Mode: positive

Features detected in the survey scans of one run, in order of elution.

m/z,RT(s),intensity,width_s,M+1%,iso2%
186.959,403,4.9e1,28,-,-
258.891,403,1.2e1,7,-,-
156.969,403,1.2e1,6,-,-
145.931,404,1.6e1,5,-,-
236.945,404,1.0e1,6,-,-
111.984,405,2.9e1,26,-,-
159.966,405,1.1e1,3,-,-
149.959,405,1.3e1,5,-,-
114.969,406,1.5e1,6,-,-
186.962,408,4.5e1,8,-,-
139.993,408,1.4e1,7,-,-
241.892,409,1.1e1,3,-,-
115.968,410,1.7e1,7,-,-
159.966,411,2.1e1,6,-,-
156.967,411,1.3e1,7,-,-
110.019,411,2.4e1,26,-,-
169.983,411,1.7e1,7,-,-
145.935,411,1.4e1,4,-,-
184.989,412,1.2e1,3,-,-
171.994,415,1.7e1,7,-,-
100.509,415,1.5e1,20,-,-
143.960,415,1.1e1,11,-,-
112.516,417,1.0e1,5,-,-
141.962,417,4.8e1,54,-,-
159.965,419,2.0e1,5,-,-
169.979,419,1.9e1,5,-,-
599.304,421,4.9e1,4,-,-
115.964,421,2.4e1,7,-,-
139.986,422,1.6e1,6,-,-
139.023,422,1.0e1,7,-,-
171.993,422,2.5e1,7,-,-
258.893,422,1.3e1,5,-,-
110.018,423,2.1e1,11,-,-
186.958,423,5.1e1,11,-,-
186.960,425,4.7e1,3,-,-
111.520,425,1.2e1,3,-,-
241.891,425,1.7e1,4,-,-
159.972,425,1.3e1,4,-,-
111.984,426,2.8e1,5,-,-
528.170,426,3.6e1,5,-,-
182.985,426,1.4e1,2,-,-
110.020,427,2.0e1,3,-,-
112.959,427,1.4e1,3,-,-
159.966,428,1.2e1,5,-,-
154.988,428,1.4e1,4,-,-
301.072,429,1.7e1,5,-,-
308.097,429,1.2e1,5,-,-
374.291,429,4.5e1,4,-,-
708.376,429,3.4e1,3,-,-
367.182,429,3.0e1,3,-,-
133.099,429,2.1e1,3,-,-
681.429,430,2.6e1,3,-,-
167.144,430,2.1e1,4,-,-
111.987,430,2.1e1,3,-,-
621.445,430,2.0e1,2,-,-
362.142,430,1.5e1,3,-,-
121.101,430,1.1e1,2,-,-
391.154,430,1.1e1,3,-,-
177.128,430,4.1e1,4,-,-
235.169,430,3.5e1,2,-,-
159.119,430,2.5e1,4,-,-
716.396,430,2.1e1,4,-,-
156.969,430,1.4e1,6,-,-
307.087,431,4.2e1,5,-,-
360.272,431,3.8e1,3,-,-
139.994,431,1.1e1,4,-,-
267.065,432,2.6e1,3,-,-
117.961,432,1.0e1,4,-,-
497.145,433,3.2e1,4,-,-
111.986,433,2.3e1,9,-,-
115.965,434,2.0e1,7,-,-
112.961,434,1.6e1,4,-,-
182.988,434,1.4e1,5,-,-
154.994,434,1.4e1,4,-,-
111.523,434,1.2e1,5,-,-
297.233,434,1.7e1,3,-,-
145.930,434,1.3e1,8,-,-
169.977,435,2.1e1,9,-,-
159.969,435,1.2e1,6,-,-
236.941,436,1.1e1,4,-,-
139.986,436,1.5e1,4,-,-
154.992,439,1.7e1,11,-,-
111.519,439,9.2e0,6,-,-
171.992,440,1.9e1,14,-,-
115.967,442,2.2e1,13,-,-
226.181,442,1.7e1,4,-,-
112.960,444,9.5e0,5,-,-
145.934,444,1.4e1,8,-,-
127.041,444,1.1e1,3,-,-
401.179,445,2.5e1,4,-,-
143.963,445,1.2e1,4,-,-
301.979,445,9.1e0,4,-,-
112.016,446,3.8e1,16,-,-
182.992,446,1.4e1,4,-,-
111.986,449,3.1e1,10,-,-
110.017,449,2.6e1,23,-,-
143.959,449,1.2e1,8,-,-
112.967,451,1.3e1,4,-,-
147.118,452,4.4e1,3,-,-
238.068,452,2.5e1,3,-,-
283.065,452,2.3e1,5,-,-
211.134,452,1.1e1,3,-,-
114.973,453,1.2e1,8,-,-
139.990,454,1.3e1,5,-,-
159.968,454,1.1e1,4,-,-
159.120,455,4.4e1,3,-,-
696.396,455,2.3e1,3,-,-
171.102,455,1.3e1,4,-,-
177.129,456,4.9e1,4,-,-
213.152,456,4.3e1,4,-,-
362.291,456,3.6e1,4,-,-
684.485,456,3.0e1,2,-,-
133.103,456,2.4e1,4,-,-
685.455,456,2.0e1,4,-,-
768.328,456,1.5e1,4,-,-
367.160,456,3.5e1,3,-,-
213.148,456,3.4e1,5,-,-
389.168,456,3.1e1,3,-,-
384.170,456,1.4e1,6,-,-
125.099,456,1.1e1,3,-,-
426.176,457,2.6e1,3,-,-
386.170,457,2.5e1,3,-,-
167.144,457,2.1e1,5,-,-
301.252,457,1.9e1,4,-,-
770.315,457,1.0e1,3,-,-
612.288,457,1.6e1,6,-,-
171.995,458,1.1e1,7,-,-
169.980,458,2.1e1,2,-,-
154.993,458,2.0e1,8,-,-
147.119,458,1.8e1,3,-,-
241.887,459,1.3e1,6,-,-
115.966,459,1.9e1,16,-,-
143.964,459,1.4e1,8,-,-
182.972,461,1.0e1,3,-,-
237.149,462,4.2e1,4,-,-
133.103,462,2.3e1,4,-,-
119.089,462,2.2e1,5,-,-
121.103,462,1.7e1,3,-,-
750.314,462,1.1e1,5,-,-
105.070,462,1.1e1,4,-,-
137.135,462,2.1e1,5,-,-
169.980,463,2.4e1,29,-,-
369.000,463,1.0e1,3,-,-
100.510,464,1.3e1,8,-,-
154.990,465,2.0e1,5,-,-
171.996,466,1.2e1,2,-,-
186.959,466,5.0e1,37,-,-
141.958,466,3.6e1,5,-,-
139.988,467,1.7e1,4,-,-
113.018,467,1.1e1,4,-,-
143.960,467,1.6e1,5,-,-
241.890,468,1.5e1,8,-,-
111.985,468,2.4e1,12,-,-
159.966,468,1.8e1,4,-,-
154.996,469,2.6e1,5,-,-
182.985,469,1.6e1,8,-,-
112.958,469,1.2e1,4,-,-
141.962,471,4.1e1,34,-,-
171.993,471,1.4e1,3,-,-
111.518,471,1.2e1,3,-,-
112.962,471,1.1e1,3,-,-
111.980,472,2.5e1,3,-,-
111.523,472,1.3e1,3,-,-
139.994,472,1.2e1,3,-,-
143.958,472,1.0e1,5,-,-
171.997,473,1.5e1,8,-,-
139.990,475,1.8e1,17,-,-
182.981,475,2.2e1,7,-,-
602.354,476,2.0e1,6,-,-
531.304,477,5.3e1,6,-,-
283.242,477,3.6e1,2,-,-
505.287,477,2.6e1,3,-,-
302.254,477,1.5e1,5,-,-
112.959,477,1.5e1,17,-,-
141.959,477,4.7e1,6,-,-
551.325,477,1.9e1,4,-,-
547.295,477,1.8e1,5,-,-
312.122,477,1.2e1,4,-,-
145.926,477,1.0e1,5,-,-
115.965,478,2.3e1,20,-,-
154.988,478,1.6e1,6,-,-
636.234,478,3.9e1,3,-,-
111.520,479,1.6e1,13,-,-
199.995,482,9.9e0,4,-,-
113.016,484,1.1e1,10,-,-
171.998,488,1.3e1,5,-,-
154.991,488,1.9e1,13,-,-
139.986,492,1.4e1,4,-,-
143.962,494,1.1e1,5,-,-
154.995,494,1.6e1,6,-,-
171.993,494,1.5e1,22,-,-
145.936,495,1.9e1,4,-,-
100.510,495,1.4e1,3,-,-
111.521,495,1.4e1,11,-,-
113.016,496,1.0e1,12,-,-
159.964,496,1.4e1,3,-,-
140.993,499,1.3e1,4,-,-
154.991,499,1.6e1,7,-,-
156.969,500,1.3e1,7,-,-
112.959,501,2.3e1,6,-,-
